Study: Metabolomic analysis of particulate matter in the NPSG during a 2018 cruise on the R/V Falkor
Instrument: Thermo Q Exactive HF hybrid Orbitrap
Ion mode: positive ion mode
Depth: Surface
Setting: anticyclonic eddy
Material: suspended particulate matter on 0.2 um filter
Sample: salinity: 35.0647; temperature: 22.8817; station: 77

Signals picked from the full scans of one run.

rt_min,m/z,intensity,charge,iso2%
7.10,346.186,6.3e4,-,-
7.10,138.028,4.6e4,-,-
7.10,350.899,4.4e4,-,-
7.11,244.935,9.6e4,-,-
7.11,237.987,6.1e4,-,-
7.11,159.117,5.1e4,-,-
7.11,143.107,5.1e4,-,-
7.11,295.190,4.7e4,-,-
7.11,281.138,4.6e4,-,-
7.11,147.081,4.5e4,-,-
7.13,219.989,9.9e4,-,-
7.13,107.050,4.8e4,-,-
7.13,223.987,4.3e4,-,-
7.14,213.112,1.3e5,-,-
7.14,160.133,1.0e5,-,-
7.14,332.170,7.6e4,-,-
7.14,329.196,5.4e4,-,-
7.14,183.113,5.2e4,-,-
7.14,142.086,5.0e4,-,-
7.14,115.123,5.0e4,-,-
7.14,172.181,4.7e4,-,-
7.14,220.154,4.6e4,-,-
7.14,274.129,4.6e4,-,-
7.16,198.124,1.9e5,-,-
7.16,232.118,6.0e4,-,-
7.16,337.205,5.9e4,-,-
7.16,335.190,5.6e4,-,-
7.16,297.050,4.8e4,-,-
7.17,218.102,6.3e4,-,-
7.17,119.069,5.4e4,-,-
7.17,214.107,5.3e4,-,-
7.17,243.159,5.0e4,-,-
7.17,143.030,4.6e4,-,-
7.19,203.092,7.3e4,-,-
7.19,376.197,5.8e4,-,-
7.19,450.270,5.5e4,-,-
7.19,286.165,5.3e4,-,-
7.19,317.160,4.9e4,-,-
7.19,200.092,4.1e4,-,-
7.19,111.067,4.1e4,-,-
7.20,202.108,7.5e4,-,-
7.20,434.239,5.0e4,-,-
7.20,432.259,4.8e4,-,-
7.22,237.112,5.5e4,-,-
7.22,101.080,5.4e4,-,-
7.24,147.984,5.5e4,-,-
7.25,123.007,1.6e5,-,-
7.27,348.238,5.6e4,-,-
7.27,357.191,5.5e4,-,-
7.27,188.092,5.4e4,-,-
7.27,331.175,5.0e4,-,-
7.27,273.170,4.8e4,-,-
7.28,178.107,1.5e5,-,-
7.28,313.996,5.0e4,-,-
7.28,313.126,4.6e4,-,-
7.31,146.154,8.5e4,-,-
7.31,127.050,5.2e4,-,-
7.33,156.079,5.5e4,-,-
7.33,173.117,4.9e4,-,-
7.33,244.191,4.6e4,-,-
7.33,300.181,4.5e4,-,-
7.36,209.092,6.5e4,-,-
7.36,257.102,5.4e4,-,-
7.36,222.149,5.3e4,-,-
7.36,134.081,5.0e4,-,-
7.36,84.045,4.8e4,-,-
7.36,139.087,4.8e4,-,-
7.37,94.546,3.2e5,-,-
7.37,181.127,1.5e5,-,-
7.37,295.190,5.0e4,-,-
7.39,194.118,2.4e5,-,-
7.39,95.050,9.9e4,-,-
7.39,172.116,8.4e4,-,-
7.39,223.064,6.4e4,-,-
7.39,240.123,5.5e4,-,-
7.39,274.129,4.6e4,-,-
7.40,115.123,4.7e4,-,-
7.40,114.055,4.3e4,-,-
7.42,152.082,5.0e4,-,-
7.43,366.051,8.9e4,-,-
7.43,101.079,4.8e4,-,-
7.43,83.086,4.4e4,-,-
7.45,158.118,2.8e5,-,-
7.45,154.050,4.6e4,-,-
7.46,207.068,7.3e4,-,-
7.48,373.095,9.1e4,-,-
7.48,187.954,6.4e4,-,-
7.48,127.112,6.3e4,-,-
7.48,286.864,6.2e4,-,-
7.48,71.050,4.7e4,-,-
7.49,77.110,3.0e5,-,-
7.51,76.103,7.1e4,-,-
7.51,87.056,5.3e4,-,-
7.51,308.207,5.2e4,-,-
7.51,137.133,4.2e4,-,-
7.52,188.951,8.3e4,-,-
7.52,173.081,7.3e4,-,-
7.52,228.131,6.0e4,-,-
7.52,434.238,5.5e4,-,-
7.54,202.967,1.9e5,-,-
